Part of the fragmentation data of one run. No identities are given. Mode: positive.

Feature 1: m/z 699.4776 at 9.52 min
109.1035(1);
117.0896(3);
121.1021(2);
151.1508(2);
155.0121(2);
157.1025(2);
175.1351(3);
184.0732(4);
186.1250(2);
245.2260(2);
263.2360(4);
313.2037(2);
331.2088(2);
337.2751(5);
338.2814(2);
371.2428(2);
389.2586(4);
447.2911(5);
505.3326(3);
561.3615(2);
563.3760(3);
599.5067(30);
600.5045(14);
601.5159(4);
621.4176(2);
679.4665(2);
699.4792(100)

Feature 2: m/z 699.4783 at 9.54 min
81.0717(2);
95.0854(4);
121.1042(2);
123.1161(3);
137.1300(2);
161.1405(2);
175.1350(3);
184.0774(3);
245.2288(2);
263.2385(9);
313.2002(2);
319.2678(3);
331.2116(2);
337.2729(7);
338.2802(2);
389.2510(3);
447.2957(4);
448.2959(2);
505.3371(4);
563.3742(4);
599.4064(2);
599.5052(39);
600.5121(19);
601.5128(7);
679.4642(2);
699.4785(100)

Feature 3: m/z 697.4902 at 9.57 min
95.0860(4);
109.1001(6);
135.1141(6);
155.0092(6);
184.0789(5);
245.2285(9);
263.2372(16);
317.2527(4);
319.2751(4);
337.2749(11);
338.2789(8);
384.3261(20);
401.3545(8);
597.4737(4);
597.4985(6);
598.5029(4);
599.5058(100);
600.5109(49);
601.5187(10);
602.5327(4);
665.5989(6);
694.4659(4)

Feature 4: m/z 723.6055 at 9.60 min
117.0883(6);
120.9672(7);
184.0742(4);
233.1752(3);
306.2762(4);
600.5106(8);
622.4912(8);
720.4681(7);
721.4863(5);
723.6042(100)

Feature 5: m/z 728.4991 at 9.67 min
117.0921(6);
157.1055(3);
157.1259(2);
175.1355(3);
184.0724(4);
186.1300(2);
233.1774(5);
331.2090(2);
339.2957(2);
371.2418(2);
389.2476(4);
447.2979(6);
505.3366(5);
506.3456(2);
563.3818(2);
621.4226(3);
622.4161(2);
679.4734(2);
728.4970(100)

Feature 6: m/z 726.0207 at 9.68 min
117.0913(93);
157.1057(62);
175.1337(55);
184.0737(100);
186.1240(53);
233.1757(49);
306.2763(52);
313.2002(25);
331.2073(34);
389.2518(76);
447.2975(38);
503.3194(26);
505.3354(30);
506.3445(27);
563.3819(41);
679.4575(26);
722.5866(75);
723.6032(64)

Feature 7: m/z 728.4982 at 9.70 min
108.0847(1);
115.0737(2);
117.0914(3);
137.1057(1);
157.1053(1);
157.1202(2);
175.1342(2);
184.0762(2);
186.1256(3);
215.1474(1);
233.1762(2);
244.1645(1);
313.2035(1);
314.2068(1);
331.2119(1);
339.2929(1);
389.2531(4);
390.2517(1);
447.2950(5);
505.3344(4);
506.3433(2);
545.3780(1);
563.3774(3);
564.3845(1);
621.4212(3);
679.4593(2);
680.4691(1);
728.4988(100)

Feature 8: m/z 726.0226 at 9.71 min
99.0798(26);
117.0914(100);
157.1002(19);
157.1224(40);
175.1334(79);
186.1252(27);
233.1761(55);
244.1643(23);
313.2009(19);
331.2070(22);
371.2472(18);
389.2555(77);
429.2856(24);
447.2988(88);
448.2986(22);
505.3315(56);
563.3394(18);
563.3851(69);
621.4250(34);
622.4199(26);
679.4611(49);
681.4807(20);
723.6053(28)

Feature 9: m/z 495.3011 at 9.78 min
184.0681(3);
495.3017(100)

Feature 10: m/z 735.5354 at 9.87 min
99.0807(5);
108.0842(8);
117.0914(23);
120.9590(6);
157.1202(11);
164.0086(13);
175.1341(16);
184.0719(13);
233.1770(11);
291.2195(4);
304.2642(6);
306.2806(100);
307.2880(10);
308.2940(9);
309.2283(4);
335.2606(5);
337.2765(5);
433.2341(8);
467.3113(5);
575.5038(10);
591.5553(4);
597.4861(16);
598.4891(5);
599.5068(5);
637.4787(5);
695.4659(8)

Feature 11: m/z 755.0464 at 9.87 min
117.0913(4);
157.1047(2);
175.1336(3);
184.0739(100);
185.0749(7);
186.1249(2);
233.1734(2);
306.2785(7);
337.2722(3);
389.2531(4);
447.2932(7);
505.3357(5);
563.3752(3);
621.4157(3);
679.4623(2);
737.5130(2)

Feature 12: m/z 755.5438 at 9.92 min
117.0906(8);
125.0014(2);
157.1015(3);
157.1232(4);
175.1331(8);
184.0743(100);
185.0768(4);
186.1269(3);
215.1480(3);
233.1750(5);
291.2169(2);
306.2815(14);
313.1987(2);
331.2129(3);
337.2746(7);
389.2505(8);
447.2949(9);
505.3350(12);
506.3419(3);
563.3755(7);
564.3909(2);
575.5030(5);
599.5029(3);
621.4230(7);
622.4198(3);
679.4636(5);
680.4627(3);
737.5053(6)

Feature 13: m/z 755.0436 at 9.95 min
115.0789(3);
117.0923(8);
157.1013(3);
175.1338(3);
184.0741(100);
185.0776(4);
186.1243(3);
215.1425(3);
233.1743(3);
306.2805(10);
320.2642(3);
337.2771(5);
389.2561(7);
390.2560(2);
447.2959(6);
448.2982(3);
505.3373(12);
506.3462(3);
563.3801(7);
564.3857(3);
575.5096(4);
599.5023(4);
621.4244(6);
679.4676(4);
737.5013(4);
738.5024(2);
752.8463(2);
753.5198(2)

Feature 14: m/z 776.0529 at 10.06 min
115.0760(3);
117.0898(8);
157.1040(5);
157.1219(3);
175.1332(5);
184.0740(100);
185.0778(6);
186.1254(5);
215.1460(3);
233.1758(6);
313.1996(6);
331.2079(4);
371.2393(3);
389.2519(13);
447.2954(15);
448.3000(4);
457.2339(3);
505.2927(3);
505.3345(14);
506.3431(6);
563.3755(9);
564.3750(5);
621.4184(12);
679.4589(9);
680.4599(4);
737.5028(8);
773.5236(5);
773.8535(4)

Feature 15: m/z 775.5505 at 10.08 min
99.0828(8);
108.0866(9);
115.0765(10);
117.0917(32);
157.1036(12);
157.1237(11);
175.1334(23);
184.0736(100);
185.0794(9);
186.1240(15);
233.1763(16);
291.2175(7);
313.2003(8);
331.2115(11);
371.2423(10);
389.2525(28);
390.2564(8);
445.2777(10);
447.2952(37);
448.2974(7);
505.3368(32);
506.3397(10);
563.3785(23);
564.3884(7);
621.4176(20);
679.4625(19);
680.4681(9);
737.4988(14)

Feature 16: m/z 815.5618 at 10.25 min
115.0754(1);
117.0933(2);
157.1061(1);
175.1329(1);
184.0744(25);
185.0752(2);
186.1243(4);
215.1441(2);
233.1762(2);
244.1669(1);
313.1998(2);
331.2146(1);
389.2535(3);
447.2946(4);
448.2953(2);
505.3336(4);
506.3376(2);
563.3776(3);
564.3865(1);
621.4173(5);
679.4650(3);
680.4647(1);
737.5056(1);
795.5417(2);
813.5560(1);
813.6289(2);
813.6809(1);
815.5615(100)

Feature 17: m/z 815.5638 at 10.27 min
117.0921(3);
157.1032(1);
157.1232(1);
175.1326(3);
184.0738(14);
186.1252(3);
233.1749(1);
273.1870(1);
313.1980(1);
331.2112(1);
371.2442(1);
389.2555(2);
447.2946(4);
448.2991(1);
505.3356(4);
506.3401(1);
561.3621(1);
563.3778(4);
564.3856(2);
621.4182(3);
622.4184(1);
679.4590(3);
680.4666(1);
737.5059(2);
795.5384(2);
796.5535(1);
813.6130(1);
815.5618(100)

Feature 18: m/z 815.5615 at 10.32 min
117.0907(3);
157.1050(1);
157.1219(1);
175.1340(2);
184.0740(8);
186.1252(2);
215.1464(1);
233.1760(1);
244.1674(1);
313.1995(1);
331.2085(1);
389.2512(3);
390.2557(1);
447.2935(4);
448.3016(1);
505.3374(4);
506.3380(1);
563.3792(4);
564.3829(1);
621.4193(3);
622.4227(1);
679.4581(3);
680.4702(1);
737.5062(3);
738.5033(1);
795.5479(2);
813.6072(1);
815.5610(100)

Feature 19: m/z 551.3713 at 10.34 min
174.0757(4);
296.2594(7);
389.2548(7);
505.3342(4);
551.3703(100)

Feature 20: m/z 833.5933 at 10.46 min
108.0863(5);
115.0744(7);
117.0913(21);
157.1055(6);
157.1236(9);
175.1332(15);
186.1249(9);
233.1755(13);
239.2391(5);
263.2397(6);
313.2779(5);
389.2511(16);
447.2935(18);
448.2988(6);
505.3350(21);
506.3382(5);
563.3766(16);
575.5051(100);
576.5091(40);
577.5122(6);
621.4219(18);
622.4288(6);
679.4617(16);
680.4668(8);
737.5074(14);
738.5085(7);
795.5461(12);
831.5851(8)

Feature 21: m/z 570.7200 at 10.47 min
380.2408(2);
389.2542(4);
438.2883(3);
447.2912(5);
505.3417(5);
563.3733(4);
570.7166(100)

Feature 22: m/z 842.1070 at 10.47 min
99.0792(14);
115.0764(22);
117.0928(38);
157.1040(31);
157.1221(22);
175.1344(37);
184.0738(100);
186.1250(34);
215.1437(20);
233.1756(29);
244.1690(23);
313.1982(16);
331.2161(13);
389.2525(47);
447.2930(68);
505.3367(56);
506.3419(17);
563.3784(58);
564.3755(17);
621.4205(62);
622.4191(19);
679.4625(60);
680.4639(16);
737.5074(46);
738.5076(17);
795.5538(30);
796.5552(14);
839.6080(12)

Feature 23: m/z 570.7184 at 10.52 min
117.0905(2);
203.0938(1);
249.0595(1);
313.2021(3);
331.2117(2);
389.2573(3);
409.2660(2);
438.2945(2);
447.2968(4);
467.8194(1);
503.3234(1);
505.3339(3);
525.3505(1);
545.3687(1);
563.3773(3);
564.3779(1);
570.7181(100)

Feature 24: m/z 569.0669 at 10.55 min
117.0921(58);
186.1247(26);
203.0535(34);
331.2078(45);
371.2449(50);
380.2460(33);
389.2512(62);
400.2623(30);
439.2916(29);
447.2956(100);
448.2990(42);
467.3123(30);
505.3390(43);
563.3752(40)

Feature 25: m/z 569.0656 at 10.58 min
282.2779(100);
310.3138(66);
371.2429(73);
380.2429(54);
389.2389(63);
447.3059(73);
505.3342(55);
563.3815(78)

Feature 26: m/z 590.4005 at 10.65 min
175.1342(4);
186.1283(2);
203.0542(3);
313.1998(3);
447.2943(4);
467.3003(3);
505.3368(3);
506.3374(3);
587.5601(4);
590.3988(100)

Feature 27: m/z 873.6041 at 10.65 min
99.0801(2);
117.0908(4);
157.1038(2);
157.1222(2);
175.1349(3);
186.1232(2);
215.1450(1);
233.1771(2);
244.1678(1);
313.1947(1);
331.2277(1);
389.2516(3);
390.2551(1);
447.2955(3);
505.3339(3);
506.3377(1);
563.3789(4);
621.4194(3);
622.4235(1);
679.4684(2);
680.4709(1);
737.5005(3);
738.5098(1);
795.5469(2);
796.5541(1);
853.5845(1);
871.1224(1);
873.6027(100)

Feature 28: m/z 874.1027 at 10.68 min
99.0798(1);
115.0743(1);
117.0916(2);
157.1054(1);
175.1344(2);
186.1250(3);
215.1441(1);
233.1763(2);
313.1995(1);
389.2508(4);
447.2934(4);
448.2953(1);
505.3356(4);
506.3421(1);
563.3770(4);
564.3802(1);
621.4216(4);
622.4285(1);
679.4608(3);
680.4673(1);
737.5037(3);
738.5069(1);
795.5436(3);
796.5425(1);
853.5834(1);
872.1243(1);
872.5920(2);
874.1039(100)

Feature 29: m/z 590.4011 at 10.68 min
117.0917(2);
175.1329(1);
313.2016(2);
331.2135(1);
342.2221(1);
351.2247(1);
371.2388(1);
380.2444(1);
389.2501(2);
390.2543(1);
400.2693(1);
409.2672(2);
429.2807(1);
438.2878(2);
438.7984(1);
445.2805(1);
447.2940(3);
448.3017(1);
467.3131(1);
496.3279(1);
496.8307(1);
505.3357(2);
506.3309(1);
563.3768(2);
588.8932(1);
590.4005(100)

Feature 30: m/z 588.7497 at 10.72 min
157.1025(16);
174.0721(16);
186.1250(16);
233.1737(22);
313.2000(27);
331.2126(34);
351.2276(21);
351.7266(16);
371.2412(38);
380.2482(31);
380.7464(17);
389.2534(69);
390.2578(20);
409.2702(36);
438.2902(49);
438.7903(30);
447.2946(100);
449.3019(16);
467.3138(22);
467.8083(21);
505.3389(68);
506.3400(34);
525.3497(17);
558.0176(58);
563.3752(71);
564.3791(23);
574.8902(20);
586.0524(22)

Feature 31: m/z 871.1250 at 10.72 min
99.0807(19);
117.0910(71);
157.1039(33);
157.1221(37);
175.1335(74);
186.1245(58);
215.1441(24);
233.1770(37);
273.1861(29);
313.2008(24);
331.2081(21);
389.2521(65);
447.2934(100);
448.2947(35);
505.3369(88);
506.3389(26);
563.3782(82);
564.3842(23);
621.4209(97);
622.4235(30);
679.4618(65);
680.4680(31);
737.5031(66);
738.5035(25);
795.5445(67);
796.5518(19);
853.5864(38);
854.5805(22)

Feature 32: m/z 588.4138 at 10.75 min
117.0907(42);
157.1071(22);
175.1342(30);
186.1263(29);
313.2002(43);
322.7079(23);
331.2044(35);
342.2213(20);
371.2382(25);
380.2441(26);
389.2508(94);
409.2664(50);
409.7719(47);
429.2824(20);
438.2883(52);
438.7866(21);
447.2911(100);
448.2939(24);
467.3087(39);
475.9947(18);
487.3286(19);
495.3371(18);
505.3349(76);
506.3431(21);
558.0179(60);
563.3802(78);
564.3743(22);
586.0447(19)

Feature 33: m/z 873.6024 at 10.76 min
99.0804(1);
117.0920(2);
157.1040(1);
157.1223(1);
175.1345(2);
186.1245(2);
233.1746(2);
273.1862(1);
331.2179(1);
389.2529(2);
447.2952(4);
505.3363(4);
506.3389(1);
563.3768(3);
564.3820(1);
621.4197(4);
622.4203(1);
679.4628(4);
680.4651(2);
737.5035(3);
738.5094(1);
795.5418(2);
796.5443(1);
853.5866(1);
854.5891(1);
871.1250(1);
871.6215(1);
873.6028(100)

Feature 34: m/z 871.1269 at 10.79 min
99.0808(30);
117.0909(73);
157.1053(40);
157.1197(46);
175.1341(61);
186.1247(56);
215.1444(30);
233.1744(43);
244.1663(23);
273.1909(25);
313.2000(24);
331.2113(26);
389.2523(90);
447.2952(94);
448.2996(30);
505.3360(82);
506.3394(23);
563.3754(100);
564.3787(28);
621.4218(99);
622.4225(35);
679.4610(79);
680.4628(33);
737.5016(76);
738.5049(43);
795.5438(61);
796.5458(32);
853.5845(32)

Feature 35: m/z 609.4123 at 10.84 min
186.1279(2);
203.0521(3);
273.1840(2);
313.1934(2);
380.2467(4);
380.7458(3);
389.2549(3);
409.2688(4);
409.7687(3);
447.2932(3);
505.3373(5);
563.3792(5);
609.4111(100)

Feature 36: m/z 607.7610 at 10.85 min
117.0917(33);
186.1268(35);
203.0503(42);
389.2540(52);
438.2865(39);
447.2924(100);
496.3278(28);
505.3384(53);
525.3546(34);
563.3814(39);
605.4275(46)

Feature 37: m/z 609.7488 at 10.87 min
81.0336(1);
117.0946(1);
313.2002(1);
331.2141(1);
351.2261(1);
371.2426(1);
380.2463(2);
389.2518(3);
390.2629(1);
409.2690(2);
409.7730(1);
429.2865(1);
438.2963(1);
438.7876(1);
447.2944(4);
467.3047(1);
467.8108(1);
496.8369(1);
503.3245(1);
505.3382(2);
506.3403(1);
525.3583(1);
525.8511(1);
561.3525(1);
563.3776(3);
603.4143(1);
607.5273(1);
609.7470(100)

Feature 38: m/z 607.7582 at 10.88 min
175.1323(25);
233.1696(28);
273.1850(24);
282.2822(26);
313.1982(28);
331.2128(49);
342.2272(25);
371.2380(42);
380.2465(48);
389.2538(65);
409.2659(59);
409.7630(26);
429.2849(30);
438.2804(65);
438.7927(29);
447.2968(100);
467.3080(42);
467.8138(29);
487.3278(28);
496.3340(30);
496.8294(24);
503.3218(29);
505.3344(98);
506.3397(31);
525.3531(36);
563.3751(75);
564.3810(26);
605.4307(44)

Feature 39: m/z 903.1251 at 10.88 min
99.0821(1);
115.0769(1);
117.0913(3);
157.1051(2);
157.1214(1);
175.1341(2);
186.1247(2);
233.1736(1);
244.1676(1);
313.2020(1);
389.2524(2);
447.2962(3);
505.3386(3);
506.3413(1);
563.3758(4);
564.3813(1);
621.4211(3);
622.4227(1);
679.4638(3);
680.4620(1);
737.5026(3);
738.5058(1);
795.5450(3);
853.5834(1);
900.6163(1);
900.9456(1);
901.6143(2);
903.1251(100)

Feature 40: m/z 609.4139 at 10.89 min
117.0910(2);
157.1041(1);
175.1350(1);
186.1238(1);
203.0551(1);
313.2005(1);
331.2119(1);
351.2260(1);
371.2396(1);
380.2448(2);
380.7444(1);
389.2515(2);
409.2672(1);
409.7696(1);
438.2901(1);
438.7894(1);
447.2942(4);
448.2982(1);
467.3117(1);
467.8120(1);
496.3302(1);
505.3350(3);
525.3616(1);
563.3736(2);
564.3821(1);
583.3912(1);
607.5320(1);
609.4134(100)

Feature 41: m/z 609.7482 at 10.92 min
117.0922(2);
175.1343(1);
186.1239(1);
313.1992(1);
331.2111(1);
351.2246(1);
371.2419(1);
380.2492(2);
380.7452(1);
389.2545(3);
409.2683(2);
409.7687(1);
429.2829(1);
438.2900(2);
438.7935(1);
447.2942(4);
448.2967(1);
467.3126(1);
467.8104(1);
496.3298(1);
496.8318(1);
505.3353(3);
525.3531(1);
561.3639(1);
563.3792(3);
564.3816(1);
603.4099(1);
609.7477(100)

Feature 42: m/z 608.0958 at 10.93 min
117.0907(41);
157.1052(22);
175.1342(34);
186.1227(24);
313.1993(39);
331.2151(23);
351.2234(28);
371.2440(28);
380.2451(47);
380.7476(21);
389.2515(75);
409.2661(41);
409.7654(48);
429.2815(28);
438.2878(56);
438.7927(39);
447.2938(100);
448.2949(20);
467.3097(45);
496.3347(32);
496.8332(19);
505.3372(67);
506.3357(25);
525.3489(30);
554.3776(18);
554.8737(19);
563.3763(72);
564.3843(20)

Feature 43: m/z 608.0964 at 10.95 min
117.0916(43);
175.1356(25);
186.1233(31);
313.1997(39);
331.2111(40);
351.2241(36);
371.2447(30);
380.2484(55);
380.7495(27);
389.2548(91);
390.2549(28);
409.2694(60);
409.7708(31);
438.2898(67);
438.7917(29);
447.2962(100);
448.2987(38);
467.3097(69);
467.8113(29);
496.3308(52);
496.8341(27);
503.3161(20);
505.3371(95);
506.3406(40);
525.8558(19);
554.3763(19);
563.3779(97);
564.3823(22)

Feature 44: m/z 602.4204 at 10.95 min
117.0916(43);
175.1333(31);
186.1246(18);
233.1757(20);
313.1990(38);
331.2103(32);
342.2196(19);
351.2267(33);
371.2417(38);
380.2487(78);
380.7473(33);
389.2520(80);
409.2675(68);
409.7702(32);
429.2815(19);
438.2908(71);
438.7887(38);
447.2940(100);
467.3091(64);
467.8126(29);
487.3277(21);
496.3305(38);
496.8324(19);
505.3355(55);
506.3415(16);
525.3516(25);
563.3784(43);
564.3802(17)

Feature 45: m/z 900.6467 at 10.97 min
99.0816(25);
117.0913(58);
157.1043(40);
157.1214(32);
175.1340(54);
186.1250(58);
215.1482(30);
233.1743(27);
244.1666(23);
291.2195(19);
331.2114(26);
389.2527(56);
447.2964(79);
505.3365(81);
506.3385(20);
563.3766(72);
564.3837(31);
621.4204(100);
622.4249(26);
679.4616(74);
680.4629(31);
737.5021(72);
738.5043(30);
795.5465(62);
796.5470(25);
853.5912(39);
854.5934(19);
900.6334(22)

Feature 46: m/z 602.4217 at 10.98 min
117.0910(47);
157.1036(20);
175.1341(31);
186.1255(26);
233.1762(24);
313.2007(31);
331.2102(33);
342.2204(20);
351.2252(27);
371.2440(23);
380.2455(68);
380.7499(28);
389.2517(83);
390.2583(31);
409.2690(75);
409.7687(34);
429.2835(25);
438.2895(78);
438.7935(34);
447.2944(100);
448.2943(19);
467.3100(58);
467.8145(29);
496.3319(45);
505.3348(71);
506.3414(22);
525.3514(43);
563.3763(46)

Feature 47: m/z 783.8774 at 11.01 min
117.0912(6);
157.1070(5);
175.1344(9);
184.0730(25);
186.1236(3);
233.1755(5);
380.2439(4);
389.2531(5);
409.2683(4);
438.2865(5);
447.2946(4);
467.3059(4);
496.3295(3);
525.3524(4);
554.3762(5);
554.8763(3);
583.3875(3);
737.5018(3);
739.9891(3);
780.2723(3);
780.5247(5);
780.8507(4);
781.0093(3);
781.5517(4);
781.8725(3);
782.0596(4);
782.2040(3);
783.8745(100)

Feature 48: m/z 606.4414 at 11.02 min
117.0913(52);
175.1334(28);
313.1997(33);
331.2127(36);
351.2263(49);
371.2437(23);
380.2453(47);
380.7492(43);
381.2515(30);
389.2539(67);
390.2527(26);
409.2679(81);
409.7667(43);
438.2899(78);
438.7909(31);
447.2929(100);
448.2987(24);
467.3125(43);
467.8114(41);
496.3308(47);
496.8246(37);
503.3185(25);
505.3338(62);
506.3396(27);
525.3475(32);
525.8547(27);
563.3770(73);
604.4094(25)

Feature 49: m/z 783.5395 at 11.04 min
115.0776(4);
117.0907(10);
157.1193(6);
175.1329(5);
184.0749(29);
185.0767(4);
215.1448(5);
342.2221(3);
380.2438(6);
389.2545(5);
409.2643(4);
409.7700(3);
447.2896(6);
467.3107(4);
496.3239(5);
505.3408(3);
525.3551(3);
554.3694(4);
554.8749(3);
621.4200(4);
679.4618(5);
737.5130(6);
780.0139(4);
780.2661(7);
780.5256(6);
781.5248(5);
781.8569(4);
783.5367(100)

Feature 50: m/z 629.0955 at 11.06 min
117.0900(2);
215.1503(1);
313.1970(1);
331.2075(1);
342.2234(1);
351.2251(1);
351.7256(1);
371.2381(2);
380.7487(2);
389.2505(4);
409.2715(1);
409.7719(1);
429.2842(2);
438.2927(3);
438.7943(2);
447.2958(5);
467.3157(1);
467.8114(1);
496.3275(2);
496.8358(1);
505.3347(2);
525.3494(2);
563.3760(4);
564.3991(1);
583.3941(1);
621.4202(3);
622.4286(1);
629.0941(100)

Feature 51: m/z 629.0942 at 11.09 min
117.0919(1);
157.0997(1);
175.1336(1);
233.1749(1);
313.2002(1);
331.2100(1);
351.2235(1);
351.7308(1);
371.2383(1);
380.2464(2);
389.2530(3);
409.2682(2);
409.7731(1);
438.2895(3);
438.7927(1);
447.2971(5);
467.3113(1);
467.8088(1);
496.3342(1);
496.8379(1);
505.3352(3);
506.3427(1);
554.3713(1);
563.3768(2);
603.4074(1);
621.4185(3);
622.4294(1);
629.0951(100)

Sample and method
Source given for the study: food metagenome
Acquired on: maXis
Method: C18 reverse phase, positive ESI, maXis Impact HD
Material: food
Extract: ethanol-water
Study: GFOP - Food - Plate1-26;28
